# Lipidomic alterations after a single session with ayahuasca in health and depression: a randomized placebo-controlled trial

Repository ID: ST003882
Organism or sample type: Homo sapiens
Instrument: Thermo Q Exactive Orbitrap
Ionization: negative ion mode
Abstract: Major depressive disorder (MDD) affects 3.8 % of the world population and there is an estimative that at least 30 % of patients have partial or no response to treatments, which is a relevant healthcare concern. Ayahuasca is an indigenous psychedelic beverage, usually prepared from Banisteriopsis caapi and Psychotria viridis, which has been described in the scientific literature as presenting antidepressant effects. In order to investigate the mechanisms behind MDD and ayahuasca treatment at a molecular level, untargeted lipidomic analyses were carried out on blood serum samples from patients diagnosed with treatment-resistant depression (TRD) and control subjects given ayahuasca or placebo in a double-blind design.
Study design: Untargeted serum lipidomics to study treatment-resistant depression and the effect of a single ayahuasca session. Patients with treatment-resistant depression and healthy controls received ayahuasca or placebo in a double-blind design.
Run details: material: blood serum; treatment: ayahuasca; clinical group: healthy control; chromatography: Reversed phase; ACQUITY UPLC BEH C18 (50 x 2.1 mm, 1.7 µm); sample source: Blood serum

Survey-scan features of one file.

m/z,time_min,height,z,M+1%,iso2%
227.129,9.70,1.3e5,-,-,-
445.244,9.70,1.2e5,-,-,-
341.196,9.70,1.2e5,-,-,-
336.952,9.70,9.4e4,-,-,-
229.108,9.72,1.5e5,-,-,-
126.987,9.72,1.2e5,-,-,-
101.061,9.73,1.7e5,-,-,-
361.012,9.73,1.3e5,-,-,-
162.020,9.73,1.2e5,-,-,-
259.119,9.73,1.2e5,-,-,-
471.292,9.74,2.1e5,-,-,-
301.011,9.74,1.3e5,-,-,-
711.303,9.74,1.3e5,-,-,-
127.040,9.74,1.2e5,-,-,-
127.076,9.74,1.2e5,-,-,-
371.171,9.75,1.6e5,-,-,-
229.045,9.75,1.6e5,-,-,-
359.208,9.75,1.3e5,-,-,-
122.033,9.76,1.8e5,-,-,-
173.045,9.76,1.6e5,-,-,-
574.966,9.76,1.4e5,-,-,-
264.946,9.76,1.4e5,-,-,-
245.997,9.76,1.4e5,-,-,-
294.180,9.76,1.3e5,-,-,-
630.342,9.76,1.3e5,-,-,-
217.014,9.78,3.5e5,-,-,-
331.176,9.78,1.6e5,-,-,-
347.171,9.78,1.2e5,-,-,-
465.280,9.79,3.1e5,-,-,-
197.963,9.79,2.2e5,-,-,-
413.220,9.79,1.7e5,-,-,-
407.187,9.79,1.5e5,-,-,-
351.221,9.79,1.2e5,-,-,-
761.597,9.80,4.7e5,-,-,-
853.591,9.80,4.1e5,1,81,-
353.342,9.80,3.9e5,-,-,-
537.389,9.80,2.5e5,-,-,-
659.550,9.80,1.7e5,-,-,-
623.562,9.80,1.6e5,-,-,-
532.982,9.80,1.6e5,-,-,-
642.263,9.80,1.5e5,-,-,-
270.252,9.80,1.5e5,-,-,-
158.989,9.80,1.5e5,-,-,-
393.267,9.80,1.2e5,-,-,-
545.016,9.80,1.1e5,-,-,-
279.039,9.81,2.0e5,-,-,-
442.980,9.81,1.9e5,-,-,-
268.902,9.81,1.7e5,-,-,-
241.181,9.81,1.6e5,-,-,-
252.979,9.81,1.6e5,-,-,-
445.257,9.81,1.5e5,-,-,-
315.927,9.81,1.4e5,-,-,-
229.108,9.81,1.1e5,-,-,-
275.150,9.81,1.0e5,-,-,-
405.213,9.81,9.2e4,-,-,-
187.134,9.82,1.5e5,-,-,-
173.082,9.82,1.4e5,-,-,-
355.978,9.82,1.2e5,-,-,-
255.124,9.82,1.1e5,-,-,-
127.040,9.82,1.1e5,-,-,-
168.030,9.82,1.1e5,-,-,-
239.129,9.84,2.1e5,-,-,-
378.059,9.84,1.8e5,-,-,-
216.920,9.84,1.7e5,-,-,-
186.114,9.84,1.6e5,-,-,-
457.999,9.85,1.6e5,-,-,-
231.087,9.85,1.2e5,-,-,-
356.965,9.86,1.6e5,-,-,-
276.931,9.86,1.4e5,-,-,-
403.234,9.86,1.4e5,-,-,-
141.092,9.86,1.2e5,-,-,-
512.328,9.87,1.7e5,-,-,-
407.265,9.87,1.6e5,-,-,-
259.119,9.87,1.6e5,-,-,-
619.567,9.87,1.6e5,-,-,-
285.207,9.87,1.3e5,-,-,-
126.905,9.88,2.0e5,-,-,-
375.203,9.88,1.6e5,-,-,-
389.182,9.88,1.6e5,-,-,-
490.873,9.88,1.4e5,-,-,-
301.202,9.88,1.4e5,-,-,-
621.001,9.88,1.3e5,-,-,-
431.030,9.90,1.7e5,-,-,-
278.001,9.90,1.7e5,-,-,-
157.050,9.90,1.6e5,-,-,-
285.271,9.90,1.6e5,-,-,-
375.166,9.90,1.5e5,-,-,-
317.197,9.90,1.3e5,-,-,-
465.352,9.90,1.3e5,-,-,-
343.176,9.90,1.2e5,-,-,-
301.078,9.91,2.0e5,-,-,-
487.290,9.91,1.6e5,-,-,-
333.155,9.91,1.6e5,-,-,-
327.254,9.91,1.5e5,-,-,-
463.328,9.91,1.5e5,-,-,-
245.103,9.91,1.4e5,-,-,-
289.129,9.91,1.4e5,-,-,-
209.969,9.92,2.6e5,-,-,-
228.045,9.92,2.5e5,-,-,-
125.097,9.92,1.8e5,-,-,-
257.240,9.92,1.4e5,-,-,-
693.337,9.92,1.1e5,-,-,-
869.610,9.92,1.1e5,-,-,-
453.395,9.93,1.6e5,-,-,-
229.144,9.93,1.5e5,-,-,-
644.358,9.93,1.4e5,-,-,-
298.247,9.93,1.3e5,-,-,-
183.005,9.93,1.2e5,-,-,-
417.341,9.93,1.2e5,-,-,-
669.259,9.93,1.2e5,-,-,-
209.004,9.93,1.1e5,-,-,-
621.299,9.94,3.0e5,-,-,-
659.372,9.94,1.5e5,-,-,-
303.145,9.94,1.4e5,-,-,-
149.009,9.94,1.0e5,-,-,-
733.551,9.96,2.1e5,-,-,-
448.997,9.96,1.6e5,-,-,-
287.150,9.96,1.1e5,-,-,-
484.265,9.97,1.4e5,-,-,-
661.347,9.97,1.3e5,-,-,-
465.574,9.97,1.2e5,-,-,-
259.155,9.98,1.5e5,-,-,-
315.181,9.98,1.5e5,-,-,-
677.290,9.98,1.4e5,-,-,-
605.480,9.98,1.3e5,-,-,-
387.330,9.98,1.1e5,-,-,-
217.014,9.99,4.1e5,-,-,-
653.584,9.99,3.4e5,-,-,-
713.299,9.99,1.6e5,-,-,-
407.265,9.99,1.6e5,-,-,-
313.130,9.99,1.2e5,-,-,-
301.130,9.99,1.2e5,-,-,-
257.103,10.00,2.2e5,-,-,-
563.284,10.00,1.8e5,-,-,-
411.349,10.00,1.6e5,-,-,-
428.915,10.00,1.5e5,-,-,-
603.307,10.02,1.9e5,-,-,-
779.591,10.02,1.8e5,-,-,-
213.015,10.02,1.8e5,-,-,-
415.197,10.02,1.3e5,-,-,-
690.561,10.03,2.2e5,-,-,-
173.082,10.03,1.4e5,-,-,-
467.286,10.04,3.5e5,-,-,-
285.207,10.04,1.5e5,-,-,-
457.999,10.04,1.5e5,-,-,-
346.879,10.04,1.2e5,-,-,-
431.229,10.05,2.2e5,-,-,-
176.981,10.05,1.8e5,-,-,-
354.014,10.05,1.6e5,-,-,-
584.383,10.05,1.5e5,-,-,-
268.901,10.05,1.5e5,-,-,-
465.038,10.05,1.2e5,-,-,-
842.584,10.08,3.6e5,-,-,-
409.405,10.08,3.5e5,-,-,-
866.591,10.08,2.0e5,-,-,-
359.208,10.09,1.5e5,-,-,-
378.985,10.09,1.2e5,-,-,-
287.045,10.10,2.9e5,-,-,-
228.205,10.10,2.6e5,-,-,-
227.129,10.10,1.8e5,-,-,-
287.114,10.10,1.2e5,-,-,-
300.263,10.11,2.1e5,-,-,-
407.187,10.11,1.7e5,-,-,-
215.129,10.11,1.5e5,-,-,-
410.409,10.11,1.2e5,-,-,-
447.333,10.12,4.9e5,-,-,-
101.061,10.12,1.8e5,-,-,-
537.390,10.14,3.5e5,-,-,-
183.103,10.14,3.1e5,-,-,-
621.583,10.14,2.9e5,-,-,-
473.282,10.14,2.8e5,-,-,-
449.098,10.14,2.7e5,-,-,-
681.302,10.14,2.7e5,-,-,-
437.025,10.14,2.6e5,-,-,-
377.004,10.14,2.3e5,-,-,-
411.348,10.14,2.1e5,-,-,-
715.286,10.14,2.0e5,-,-,-
475.254,10.14,1.9e5,-,-,-
173.118,10.14,1.9e5,-,-,-
459.260,10.14,1.7e5,-,-,-
345.228,10.15,2.3e5,-,-,-
407.282,10.15,2.2e5,-,-,-
766.343,10.15,1.9e5,-,-,-
509.316,10.15,1.7e5,-,-,-
298.247,10.15,1.6e5,-,-,-
497.315,10.15,1.4e5,-,-,-
804.262,10.16,4.9e5,1,42,-
561.326,10.16,4.7e5,1,45,-
828.283,10.16,3.7e5,1,50,-
369.301,10.16,2.7e5,-,-,-
646.330,10.16,2.4e5,-,-,-
837.326,10.16,2.0e5,-,-,-
665.583,10.16,2.0e5,-,-,-
116.929,10.16,2.0e5,-,-,-
201.077,10.16,1.9e5,-,-,-
363.043,10.16,1.9e5,-,-,-
677.609,10.16,1.8e5,-,-,-
825.308,10.16,1.6e5,-,-,-
651.247,10.16,1.6e5,-,-,-
341.196,10.16,1.6e5,-,-,-
537.679,10.16,1.5e5,-,-,-
777.618,10.16,1.5e5,-,-,-
387.203,10.17,2.4e5,-,-,-
461.240,10.17,2.2e5,-,-,-
550.840,10.17,2.2e5,-,-,-
241.145,10.17,2.1e5,-,-,-
192.139,10.17,1.8e5,-,-,-
257.140,10.18,2.6e5,-,-,-
285.207,10.18,2.1e5,-,-,-
259.155,10.18,2.1e5,-,-,-
389.182,10.19,2.1e5,-,-,-
391.316,10.19,1.8e5,-,-,-
113.061,10.19,1.8e5,-,-,-
355.011,10.21,4.3e5,-,-,-
245.103,10.21,1.7e5,-,-,-
217.014,10.22,3.5e5,-,-,-
329.161,10.22,2.8e5,-,-,-
330.947,10.22,2.0e5,-,-,-
501.417,10.23,3.0e5,-,-,-
572.876,10.23,2.2e5,-,-,-
168.020,10.23,1.9e5,-,-,-
371.208,10.23,1.9e5,-,-,-
213.016,10.23,1.9e5,-,-,-
445.244,10.23,1.8e5,-,-,-
424.425,10.23,1.5e5,-,-,-
510.355,10.24,4.4e5,-,-,-
465.335,10.24,3.1e5,-,-,-
431.030,10.24,2.6e5,-,-,-
690.561,10.24,2.2e5,-,-,-
725.284,10.24,2.2e5,-,-,-
327.254,10.24,2.1e5,-,-,-
280.974,10.24,2.1e5,-,-,-
634.329,10.24,2.1e5,-,-,-
217.108,10.24,2.1e5,-,-,-
101.061,10.24,1.9e5,-,-,-
211.134,10.24,1.9e5,-,-,-
465.575,10.24,1.5e5,-,-,-
235.954,10.25,3.7e5,-,-,-
315.145,10.25,3.4e5,-,-,-
360.017,10.25,2.5e5,-,-,-
665.610,10.25,2.4e5,-,-,-
486.310,10.25,2.2e5,-,-,-
604.253,10.25,2.2e5,-,-,-
283.192,10.25,2.1e5,-,-,-
216.918,10.25,2.0e5,-,-,-
273.135,10.27,3.1e5,-,-,-
457.999,10.27,2.3e5,-,-,-
925.631,10.27,2.2e5,-,-,-
469.311,10.27,1.9e5,-,-,-
259.119,10.27,1.9e5,-,-,-
141.011,10.28,3.4e5,-,-,-
183.033,10.28,2.9e5,-,-,-
495.443,10.28,2.2e5,-,-,-
126.987,10.28,1.8e5,-,-,-
213.026,10.29,3.6e5,-,-,-
368.362,10.29,2.9e5,-,-,-
689.309,10.29,2.5e5,-,-,-
287.912,10.29,2.2e5,-,-,-
252.979,10.29,1.9e5,-,-,-
403.197,10.29,1.8e5,-,-,-
157.051,10.30,2.6e5,-,-,-
301.011,10.30,2.0e5,-,-,-
492.962,10.30,1.9e5,-,-,-
299.187,10.30,1.8e5,-,-,-
389.077,10.31,4.4e5,-,-,-
630.342,10.31,3.7e5,-,-,-
767.286,10.31,2.6e5,-,-,-
187.098,10.31,2.3e5,-,-,-
224.023,10.31,2.2e5,-,-,-
216.004,10.31,2.0e5,-,-,-
375.294,10.33,4.1e5,-,-,-
318.037,10.33,4.1e5,-,-,-
216.994,10.33,3.9e5,-,-,-
169.929,10.33,3.4e5,-,-,-
393.268,10.33,2.9e5,-,-,-
141.062,10.33,2.0e5,-,-,-
180.067,10.33,1.9e5,-,-,-
202.997,10.34,2.6e5,-,-,-
345.156,10.34,2.5e5,-,-,-
536.389,10.34,2.2e5,-,-,-
300.081,10.35,2.6e5,-,-,-
465.352,10.35,2.2e5,-,-,-
465.264,10.35,2.1e5,-,-,-
617.268,10.35,2.0e5,-,-,-
423.421,10.36,4.8e5,-,-,-
314.874,10.36,2.4e5,-,-,-
496.890,10.36,2.3e5,-,-,-
144.111,10.36,2.2e5,-,-,-
200.174,10.36,2.1e5,-,-,-
375.203,10.36,2.0e5,-,-,-
825.308,10.37,2.6e5,-,-,-
644.358,10.37,2.6e5,-,-,-
380.033,10.38,4.8e5,-,-,-
973.784,10.38,3.4e5,1,74,-
125.097,10.38,2.0e5,-,-,-
471.282,10.40,3.4e5,-,-,-
275.026,10.40,3.1e5,-,-,-
465.431,10.40,2.8e5,-,-,-
592.922,10.40,2.7e5,-,-,-
828.282,10.40,2.6e5,-,-,-
494.828,10.40,2.6e5,-,-,-
415.234,10.40,2.6e5,-,-,-
319.034,10.40,2.5e5,-,-,-
401.218,10.40,2.5e5,-,-,-
538.306,10.40,2.3e5,-,-,-
127.997,10.40,2.2e5,-,-,-
174.993,10.41,2.4e5,-,-,-
500.916,10.41,2.2e5,-,-,-
457.999,10.41,2.2e5,-,-,-
371.868,10.41,1.8e5,-,-,-
819.313,10.42,4.1e5,-,-,-
255.949,10.42,4.0e5,-,-,-
512.856,10.42,3.3e5,-,-,-
661.614,10.42,3.1e5,-,-,-
437.276,10.42,2.5e5,-,-,-
323.221,10.42,2.3e5,-,-,-
766.288,10.43,4.7e5,1,60,-
491.246,10.43,4.4e5,-,-,-
562.289,10.43,3.9e5,-,-,-
334.993,10.43,3.5e5,-,-,-
351.221,10.43,3.2e5,-,-,-
200.945,10.43,3.0e5,-,-,-
300.912,10.43,2.6e5,-,-,-
445.244,10.43,1.9e5,-,-,-
338.914,10.44,3.5e5,-,-,-
416.976,10.44,3.5e5,-,-,-
172.142,10.44,3.0e5,-,-,-
675.348,10.44,2.8e5,-,-,-
431.228,10.44,2.7e5,-,-,-
375.894,10.46,4.0e5,-,-,-
332.884,10.46,3.1e5,-,-,-
765.341,10.47,4.6e5,-,-,-
621.208,10.47,4.2e5,-,-,-
209.004,10.47,3.6e5,-,-,-
671.581,10.47,2.8e5,-,-,-
412.950,10.48,4.9e5,-,-,-
661.347,10.48,4.9e5,-,-,-
237.993,10.48,4.9e5,-,-,-
603.251,10.48,4.7e5,-,-,-
408.870,10.48,4.7e5,-,-,-
442.980,10.48,4.0e5,-,-,-
769.316,10.48,3.9e5,-,-,-
156.944,10.48,3.7e5,-,-,-
320.997,10.48,3.0e5,-,-,-
155.071,10.48,3.0e5,-,-,-
301.011,10.48,2.9e5,-,-,-
345.156,10.48,2.9e5,-,-,-
664.633,10.48,2.2e5,-,-,-
224.023,10.48,2.2e5,-,-,-
141.011,10.49,4.4e5,-,-,-
418.968,10.49,4.2e5,-,-,-
396.983,10.49,3.7e5,-,-,-
695.630,10.49,3.6e5,-,-,-
318.037,10.49,3.5e5,-,-,-
268.902,10.49,3.3e5,-,-,-
487.290,10.49,3.1e5,-,-,-
522.239,10.49,2.9e5,-,-,-
763.597,10.49,2.7e5,-,-,-
630.342,10.50,4.8e5,-,-,-
315.928,10.50,4.3e5,-,-,-
350.850,10.50,3.6e5,-,-,-
690.561,10.50,3.0e5,-,-,-
291.008,10.51,4.7e5,-,-,-
484.313,10.51,4.7e5,-,-,-
445.258,10.51,4.2e5,-,-,-
663.629,10.51,4.0e5,-,-,-
196.994,10.51,4.0e5,-,-,-
526.331,10.51,3.5e5,-,-,-
304.964,10.51,3.2e5,-,-,-
544.231,10.51,3.2e5,-,-,-
671.297,10.51,3.0e5,-,-,-
195.933,10.51,2.9e5,-,-,-
612.367,10.51,2.9e5,-,-,-
300.081,10.51,2.7e5,-,-,-
693.246,10.51,2.6e5,-,-,-
325.311,10.51,2.6e5,-,-,-
217.108,10.51,2.4e5,-,-,-
537.015,10.51,2.4e5,-,-,-
345.228,10.51,2.3e5,-,-,-
465.041,10.51,2.2e5,-,-,-
141.023,10.53,4.6e5,-,-,-
667.316,10.53,4.5e5,-,-,-
598.351,10.53,4.0e5,-,-,-
563.282,10.53,3.3e5,-,-,-
717.337,10.53,2.7e5,-,-,-
926.632,10.53,2.5e5,-,-,-
203.983,10.54,4.7e5,-,-,-
369.301,10.54,3.2e5,-,-,-
496.890,10.54,3.2e5,-,-,-
801.300,10.54,3.0e5,-,-,-
662.346,10.54,2.8e5,-,-,-
216.004,10.54,2.7e5,-,-,-
330.947,10.54,2.7e5,-,-,-
124.849,10.54,2.5e5,-,-,-
124.847,10.54,2.4e5,-,-,-
314.916,10.55,4.5e5,-,-,-
561.452,10.55,4.3e5,-,-,-
382.377,10.55,3.3e5,-,-,-
592.922,10.55,3.2e5,-,-,-
259.155,10.55,3.1e5,-,-,-
